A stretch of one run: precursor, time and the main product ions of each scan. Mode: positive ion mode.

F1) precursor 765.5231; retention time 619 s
- very strong: 763.531
- strong: 629.541 / 243.063 / 629.485 / 630.527 / 750.512 / 429.237 / 272.106 / 763.638
- medium: 351.296

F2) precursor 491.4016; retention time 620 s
- very strong: 491.399
- weak: 167.991 / 488.371 / 487.989 / 445.102 / 334.813 / 421.138 / 115.966 / 263.200 / 251.199

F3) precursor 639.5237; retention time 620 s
- very strong: 115.086
- strong: 385.306 / 639.525 / 357.273 / 403.315 / 133.098
- medium: 375.281 / 368.273 / 349.282 / 116.073

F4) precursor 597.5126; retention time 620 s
- very strong: 115.088 / 369.312
- strong: 352.310 / 116.075 / 351.295 / 370.295 / 133.100 / 121.100 / 343.283 / 377.325

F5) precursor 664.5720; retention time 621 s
- very strong: 495.259 / 551.320
- strong: 115.085 / 439.198 / 552.326 / 496.264 / 349.281 / 385.298
- medium: 607.379 / 440.202

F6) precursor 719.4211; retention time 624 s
- very strong: 495.264 / 607.381 / 551.328 / 683.487 / 439.199
- strong: 426.256 / 717.485 / 663.442 / 716.140 / 117.961

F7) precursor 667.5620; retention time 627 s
- very strong: 115.089 / 385.308
- strong: 667.557 / 403.315 / 349.285 / 116.072 / 367.296
- medium: 386.305 / 369.315 / 351.296

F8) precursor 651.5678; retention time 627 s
- very strong: 115.085
- strong: 369.313 / 351.302 / 116.072 / 651.570 / 116.090 / 397.358 / 306.292
- medium: 352.312 / 377.317

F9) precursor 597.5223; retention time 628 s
- very strong: 115.089
- strong: 351.306 / 369.311 / 555.442 / 597.516 / 352.284 / 370.312 / 116.069 / 237.223 / 211.210

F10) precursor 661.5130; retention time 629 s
- very strong: 661.506 / 137.068
- strong: 495.264 / 547.432
- medium: 411.321 / 136.064 / 644.497 / 496.253 / 645.497 / 151.125

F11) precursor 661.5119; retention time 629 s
- very strong: 137.069 / 661.515
- strong: 547.439 / 644.485
- medium: 495.278 / 646.489 / 495.240 / 643.511 / 136.033 / 548.453

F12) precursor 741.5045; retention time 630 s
- very strong: 741.505
- medium: 392.288 / 164.009 / 196.102 / 673.452 / 164.145 / 673.538 / 112.116 / 198.077 / 697.442

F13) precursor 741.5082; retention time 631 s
- very strong: 741.511
- strong: 391.281
- medium: 698.434 / 674.549 / 120.968 / 384.253 / 617.991 / 738.814 / 262.128 / 234.119

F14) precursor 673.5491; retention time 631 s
- very strong: 673.549
- strong: 137.071 / 671.421 / 671.537
- medium: 115.088 / 671.590 / 655.532 / 138.074 / 573.449 / 670.430

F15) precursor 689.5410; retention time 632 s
- very strong: 689.544 / 686.442 / 687.132 / 137.067
- strong: 687.449 / 687.532 / 575.467 / 686.794 / 686.540 / 672.557

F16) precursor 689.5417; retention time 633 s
- very strong: 689.549 / 686.432
- strong: 137.071 / 687.127 / 575.464 / 687.558 / 687.471 / 686.819 / 576.470 / 671.531

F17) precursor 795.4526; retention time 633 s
- very strong: 795.449
- strong: 725.534
- medium: 726.543 / 793.481 / 792.532 / 442.199 / 117.087 / 705.527 / 133.078 / 195.005

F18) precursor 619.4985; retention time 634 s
- very strong: 540.006 / 617.500 / 619.504
- strong: 477.986 / 137.073 / 558.014 / 476.000 / 393.978 / 413.982 / 268.994

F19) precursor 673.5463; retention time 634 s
- very strong: 673.548 / 671.414 / 137.069
- strong: 115.092 / 671.545
- medium: 369.314 / 391.302 / 225.113 / 522.847 / 109.099

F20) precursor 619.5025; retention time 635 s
- very strong: 617.490 / 619.498 / 540.013
- strong: 477.991 / 137.069 / 475.995 / 558.020 / 333.946
- medium: 505.422 / 393.979

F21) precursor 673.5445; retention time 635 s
- very strong: 673.545 / 671.419
- strong: 137.066 / 115.089 / 671.560 / 657.527
- medium: 395.334 / 671.521 / 559.477 / 670.612

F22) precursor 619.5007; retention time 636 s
- very strong: 540.004 / 619.502 / 393.967
- strong: 617.480 / 455.990 / 289.937 / 558.028 / 269.934 / 477.992 / 415.971

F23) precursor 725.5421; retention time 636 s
- very strong: 685.439 / 725.542
- strong: 686.434 / 137.069 / 177.068
- medium: 589.477 / 164.008 / 99.122 / 642.532 / 706.145

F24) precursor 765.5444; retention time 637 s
- very strong: 765.545
- strong: 763.526
- medium: 762.618 / 762.573 / 650.462 / 695.516
- weak: 214.126 / 763.868 / 725.542 / 726.005

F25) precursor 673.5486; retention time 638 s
- very strong: 671.417 / 673.548 / 670.559
- strong: 115.090 / 377.313 / 417.314 / 671.544 / 137.067 / 657.508 / 221.129

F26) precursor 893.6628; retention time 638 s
- very strong: 893.664
- medium: 539.232 / 782.549 / 813.590 / 303.224 / 814.584 / 115.966 / 745.484 / 622.411 / 281.202

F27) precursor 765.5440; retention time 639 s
- very strong: 765.542
- strong: 762.588
- medium: 763.576 / 763.522 / 650.469 / 494.359 / 763.869 / 607.461 / 697.511 / 695.544

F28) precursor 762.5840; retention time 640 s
- very strong: 695.524 / 260.128 / 392.279 / 650.478 / 606.466 / 426.193 / 494.353 / 403.236 / 203.000
- strong: 726.565

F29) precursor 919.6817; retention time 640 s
- very strong: 919.684
- medium: 311.111
- weak: 145.023 / 917.637 / 916.763 / 309.275 / 264.106 / 369.205 / 440.351 / 663.468

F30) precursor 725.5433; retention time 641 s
- very strong: 725.538 / 685.451
- strong: 686.451 / 429.272 / 177.061 / 439.299 / 197.081 / 722.692 / 563.508 / 513.325

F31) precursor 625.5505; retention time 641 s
- very strong: 622.035
- strong: 623.039 / 115.087
- medium: 351.304 / 369.318 / 413.981 / 540.013 / 623.434 / 456.993 / 623.536

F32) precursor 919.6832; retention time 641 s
- very strong: 919.676
- medium: 917.642
- weak: 376.325 / 283.115 / 883.018 / 308.264 / 295.180 / 311.099 / 310.286 / 170.971

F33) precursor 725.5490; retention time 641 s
- very strong: 725.539
- strong: 685.438 / 686.446 / 585.494 / 429.265 / 173.131 / 120.965 / 197.078 / 135.127 / 312.200

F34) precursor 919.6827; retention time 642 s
- very strong: 919.690
- weak: 185.105 / 209.062 / 309.285 / 215.166 / 849.017 / 693.379 / 639.283 / 256.178 / 300.129

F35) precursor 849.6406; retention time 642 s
- very strong: 849.643
- medium: 235.100 / 847.628 / 167.114 / 766.534 / 725.530 / 197.073 / 696.533 / 684.486 / 765.343

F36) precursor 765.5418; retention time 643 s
- very strong: 765.543
- strong: 733.520
- medium: 243.064 / 691.510 / 734.525 / 763.569 / 692.518 / 735.547 / 762.602
- weak: 270.092

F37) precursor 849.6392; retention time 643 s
- very strong: 849.642
- medium: 736.200 / 765.553 / 313.174 / 683.487 / 782.513 / 247.106 / 525.268 / 557.280 / 249.183

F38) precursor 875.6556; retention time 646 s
- very strong: 875.656
- weak: 144.881 / 873.076 / 121.101 / 694.433 / 358.213 / 711.498 / 874.120 / 485.182 / 309.268

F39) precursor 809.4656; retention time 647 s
- very strong: 809.466
- strong: 806.620
- medium: 805.605 / 807.632 / 639.535
- weak: 705.527 / 748.549 / 158.023 / 153.170 / 151.149

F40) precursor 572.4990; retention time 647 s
- very strong: 572.498
- medium: 294.282 / 448.965 / 475.988 / 446.455 / 154.965 / 570.378 / 216.184 / 405.232 / 291.058

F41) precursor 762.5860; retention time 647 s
- very strong: 762.587
- strong: 733.525 / 650.470 / 492.336
- medium: 691.495 / 695.532 / 179.046 / 643.493 / 651.594 / 651.465

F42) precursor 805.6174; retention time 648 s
- very strong: 805.613
- strong: 669.555
- medium: 670.566 / 258.026 / 647.488 / 107.135 / 443.149 / 803.249 / 436.244 / 756.471

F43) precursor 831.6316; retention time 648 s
- very strong: 831.625
- medium: 285.098 / 267.086 / 765.539 / 683.422 / 787.492 / 766.534 / 356.070 / 721.495 / 286.098

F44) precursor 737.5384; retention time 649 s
- very strong: 669.549 / 670.552
- strong: 671.558
- medium: 373.286 / 735.447 / 735.528 / 735.568 / 670.410 / 491.407 / 630.511

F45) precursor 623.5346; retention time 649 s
- very strong: 622.028
- strong: 115.087
- medium: 540.006 / 351.297 / 369.304 / 623.530
- weak: 477.988 / 137.069 / 341.281 / 621.521

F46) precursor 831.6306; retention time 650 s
- very strong: 831.631
- medium: 765.549
- weak: 355.068 / 787.471 / 683.419 / 684.430 / 661.508 / 766.571 / 719.484 / 357.059

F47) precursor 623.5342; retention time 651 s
- very strong: 622.030
- medium: 540.007 / 351.305 / 115.090 / 455.989 / 558.014 / 413.977 / 369.308 / 477.986 / 352.292

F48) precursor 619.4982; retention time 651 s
- very strong: 540.009 / 619.500 / 455.991
- strong: 137.067 / 477.972 / 558.010 / 617.491 / 115.085 / 353.966 / 269.998

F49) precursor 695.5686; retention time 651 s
- very strong: 695.567
- strong: 399.302 / 115.086
- medium: 133.104 / 411.343 / 575.497 / 413.276 / 693.614 / 693.561 / 395.282

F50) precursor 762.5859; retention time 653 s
- very strong: 762.582
- strong: 650.494 / 400.243 / 695.525 / 538.342 / 725.537 / 677.122 / 650.455 / 373.173 / 667.510

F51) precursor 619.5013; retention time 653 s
- very strong: 540.007 / 137.069 / 619.508
- strong: 505.416 / 558.009 / 475.993 / 333.941 / 477.990 / 478.029 / 373.279

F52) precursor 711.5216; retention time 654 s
- very strong: 711.522 / 641.480
- strong: 708.602 / 499.296 / 709.505 / 413.270 / 177.056 / 597.443 / 115.090 / 429.251

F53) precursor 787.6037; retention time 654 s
- very strong: 787.600
- medium: 784.135 / 785.521
- weak: 723.539 / 786.010 / 156.079 / 603.280 / 561.313 / 184.075 / 740.435

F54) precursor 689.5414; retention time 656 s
- very strong: 689.542 / 137.068
- strong: 575.465 / 687.528
- medium: 576.483 / 280.091 / 671.545 / 391.270 / 224.038 / 671.505

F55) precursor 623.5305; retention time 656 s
- very strong: 622.029
- medium: 540.009 / 477.984 / 351.299 / 115.089 / 116.070 / 621.936
- weak: 369.312 / 620.500 / 331.953

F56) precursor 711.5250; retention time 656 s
- very strong: 711.520 / 177.060
- strong: 641.478 / 219.182 / 709.530
- medium: 413.279 / 627.963 / 101.062 / 199.047 / 219.216

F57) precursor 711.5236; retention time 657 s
- very strong: 711.529
- strong: 177.063 / 708.605 / 551.324 / 709.507 / 709.570 / 219.177 / 708.164 / 641.458 / 253.234

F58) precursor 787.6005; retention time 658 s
- very strong: 787.596
- strong: 205.086
- medium: 785.555 / 184.081 / 785.991 / 175.148 / 191.011 / 253.143 / 740.593 / 585.174

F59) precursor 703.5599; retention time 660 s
- very strong: 703.555 / 137.070
- strong: 589.479
- medium: 700.547 / 138.073 / 590.480 / 701.557 / 591.393 / 345.260 / 686.542

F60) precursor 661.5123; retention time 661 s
- very strong: 661.514 / 137.070
- strong: 547.433 / 115.089
- medium: 548.431 / 643.496 / 644.479 / 647.501 / 107.086 / 549.425

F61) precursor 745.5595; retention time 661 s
- very strong: 745.564 / 743.580
- strong: 633.443
- medium: 521.324 / 634.444 / 303.217
- weak: 698.632 / 743.709 / 398.985 / 195.005

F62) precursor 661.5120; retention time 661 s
- very strong: 661.512 / 137.069
- strong: 547.433 / 115.088 / 644.479
- medium: 548.428 / 659.549 / 389.280 / 658.476 / 138.071

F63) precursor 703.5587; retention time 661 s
- very strong: 703.556 / 137.070
- strong: 589.484
- medium: 701.547 / 700.440 / 685.547 / 590.478 / 686.548 / 700.569 / 686.518

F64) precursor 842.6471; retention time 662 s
- very strong: 842.642
- strong: 840.628
- medium: 730.530 / 712.528 / 709.489 / 444.233 / 496.455 / 386.211 / 734.530 / 186.911

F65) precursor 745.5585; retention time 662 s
- very strong: 745.560
- strong: 743.586 / 633.432
- medium: 706.487 / 429.273 / 683.479 / 341.165 / 200.095 / 634.441 / 296.961

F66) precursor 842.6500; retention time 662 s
- very strong: 842.641
- medium: 840.632 / 730.516 / 731.503 / 711.515
- weak: 710.574 / 733.472 / 205.090 / 725.519 / 840.695

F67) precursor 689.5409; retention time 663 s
- very strong: 137.068 / 689.543
- strong: 687.543 / 575.453 / 576.463
- medium: 573.472 / 201.033 / 672.526 / 505.344 / 686.461

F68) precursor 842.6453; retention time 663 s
- very strong: 842.651
- strong: 840.640
- medium: 730.525 / 410.194 / 830.358 / 279.090 / 731.522 / 772.656 / 727.532 / 219.163

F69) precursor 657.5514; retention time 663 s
- very strong: 657.554
- strong: 373.281 / 547.437 / 654.544 / 116.071
- medium: 655.566 / 115.090 / 131.094 / 366.299 / 137.070

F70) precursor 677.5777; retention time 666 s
- very strong: 115.087
- strong: 385.305 / 349.287 / 403.314 / 675.522 / 368.282 / 378.304 / 133.098
- medium: 159.075 / 137.071

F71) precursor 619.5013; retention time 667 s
- very strong: 619.498
- strong: 137.070 / 540.012 / 505.420
- medium: 558.003 / 391.291 / 392.292 / 289.942 / 476.016 / 393.969

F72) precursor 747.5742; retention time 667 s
- very strong: 747.572
- strong: 635.450
- medium: 636.456 / 745.545 / 523.315
- weak: 683.498 / 744.162 / 603.970 / 684.985 / 201.998

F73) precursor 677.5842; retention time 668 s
- very strong: 115.086 / 385.304 / 675.531 / 377.315
- strong: 395.322 / 677.576 / 378.297 / 403.315 / 350.267 / 159.078

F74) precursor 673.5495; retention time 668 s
- very strong: 137.067 / 673.545
- strong: 115.088 / 671.497 / 657.516 / 133.100 / 376.261 / 603.507 / 391.287
- medium: 116.070

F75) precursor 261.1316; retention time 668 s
- very strong: 261.130
- strong: 210.886 / 200.110 / 230.885 / 184.097
- medium: 116.971 / 127.980 / 218.120 / 259.155 / 207.008

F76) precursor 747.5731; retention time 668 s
- very strong: 747.573
- strong: 745.563 / 635.449
- medium: 636.448 / 683.474 / 634.428 / 522.337 / 633.442 / 523.312 / 524.333

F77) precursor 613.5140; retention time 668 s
- very strong: 115.088
- strong: 385.296 / 369.308 / 133.096 / 611.396 / 351.299 / 611.520 / 613.523 / 367.300 / 401.371

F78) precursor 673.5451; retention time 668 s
- very strong: 137.070 / 673.549
- strong: 377.315 / 115.088 / 561.452 / 671.475 / 559.476 / 655.555 / 175.019 / 395.327

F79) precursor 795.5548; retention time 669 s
- very strong: 795.547 / 725.548
- strong: 726.544 / 705.527 / 727.551
- medium: 721.522 / 598.250 / 793.514 / 718.565 / 513.327

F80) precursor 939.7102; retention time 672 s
- very strong: 939.697
- medium: 483.195 / 902.535 / 191.140 / 896.799 / 804.490 / 923.424 / 898.476 / 813.530 / 654.562

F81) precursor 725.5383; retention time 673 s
- very strong: 725.536
- strong: 429.268 / 177.059 / 514.319 / 686.421 / 164.009
- medium: 427.255 / 677.476 / 655.227 / 198.978

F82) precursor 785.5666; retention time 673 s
- very strong: 785.578
- strong: 725.546 / 191.130 / 657.457
- medium: 745.642 / 726.525 / 619.549 / 685.526 / 185.987 / 644.532

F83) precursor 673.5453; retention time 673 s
- very strong: 673.543
- strong: 137.074 / 395.325 / 115.085 / 657.520
- medium: 671.515 / 586.537 / 652.944 / 378.294 / 561.467

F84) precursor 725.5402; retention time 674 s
- very strong: 725.534
- strong: 177.059
- medium: 429.271 / 114.983 / 430.272 / 722.460 / 513.330 / 115.968 / 425.192 / 685.500

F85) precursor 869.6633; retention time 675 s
- very strong: 869.671
- strong: 167.995
- medium: 577.553 / 781.554 / 594.275 / 285.247 / 671.696 / 703.604 / 669.509 / 520.393

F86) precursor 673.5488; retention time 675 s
- very strong: 137.070 / 671.520 / 115.091 / 395.327 / 417.332
- strong: 305.249 / 391.287 / 272.175 / 671.791 / 378.304

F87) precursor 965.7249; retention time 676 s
- very strong: 965.720
- strong: 133.087 / 930.631
- medium: 734.707 / 895.708 / 897.693 / 720.431 / 695.529 / 208.131 / 233.923

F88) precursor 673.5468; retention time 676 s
- very strong: 673.549 / 137.072
- strong: 671.496
- medium: 117.074 / 657.530 / 656.524 / 391.285 / 116.093 / 397.336 / 263.040

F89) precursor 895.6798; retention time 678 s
- very strong: 895.683
- medium: 725.548 / 726.541 / 283.266 / 891.679 / 198.072 / 337.212 / 536.348 / 205.088 / 723.039

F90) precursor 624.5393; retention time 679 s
- very strong: 622.032 / 115.088
- strong: 540.012 / 623.025 / 369.313
- medium: 237.222 / 476.001 / 370.311 / 351.302 / 323.273

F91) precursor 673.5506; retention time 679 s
- very strong: 137.071 / 673.556
- strong: 377.321 / 378.299
- medium: 561.459 / 670.442 / 671.506 / 395.335 / 263.246 / 657.529

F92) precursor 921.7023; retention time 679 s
- very strong: 921.692
- medium: 919.184 / 537.338 / 752.536
- weak: 299.196 / 454.906 / 619.449 / 855.047 / 918.737 / 651.530

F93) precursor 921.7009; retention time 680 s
- very strong: 921.702
- weak: 641.492 / 500.344 / 247.238 / 422.229 / 543.160 / 699.438 / 255.216 / 575.424 / 776.060

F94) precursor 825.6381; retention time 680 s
- very strong: 825.644
- medium: 447.280 / 201.079 / 197.005 / 153.994 / 685.506 / 823.567 / 178.089 / 802.554 / 797.890

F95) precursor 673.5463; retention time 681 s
- very strong: 673.546 / 115.089
- strong: 137.068 / 671.501 / 561.459
- medium: 658.483 / 559.475 / 395.327 / 562.451 / 659.513

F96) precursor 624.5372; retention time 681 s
- very strong: 622.033 / 115.088
- strong: 351.304 / 369.309
- medium: 623.022 / 352.296 / 540.016 / 305.263 / 455.988 / 477.999

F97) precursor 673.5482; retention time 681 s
- very strong: 673.542 / 137.069
- strong: 377.315 / 359.304 / 115.088 / 561.464 / 671.491 / 287.204 / 658.499 / 656.538

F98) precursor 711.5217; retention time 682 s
- very strong: 711.524
- strong: 641.485 / 642.496 / 709.523 / 413.279 / 411.317 / 115.086 / 429.263 / 177.065 / 429.338

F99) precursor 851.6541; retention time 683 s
- very strong: 851.662
- medium: 100.083
- weak: 713.458 / 117.095 / 849.767 / 495.390 / 719.434 / 848.485 / 739.419 / 248.067

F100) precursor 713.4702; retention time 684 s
- very strong: 711.526 / 713.470
- strong: 429.269 / 642.488 / 641.492 / 413.274 / 499.310 / 710.509 / 711.654 / 261.078

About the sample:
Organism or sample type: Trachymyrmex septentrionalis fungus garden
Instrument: maXis
Study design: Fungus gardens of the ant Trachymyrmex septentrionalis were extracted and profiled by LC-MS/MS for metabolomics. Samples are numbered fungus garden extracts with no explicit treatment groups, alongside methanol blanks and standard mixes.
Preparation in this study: Fungus garden extracted with DCM:MeOH 2:1; UPLC on Kinetex 1.7 um C18 column (50x2.1 mm) with maXis Q-TOF (Bruker) ESI MS/MS.
This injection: material: fungus garden; method: C18 UHPLC, maXis Q-TOF ESI; extract: DCM:MeOH 2:1
Project: 20180213 NSF FGA metadata MassIVE
Accession: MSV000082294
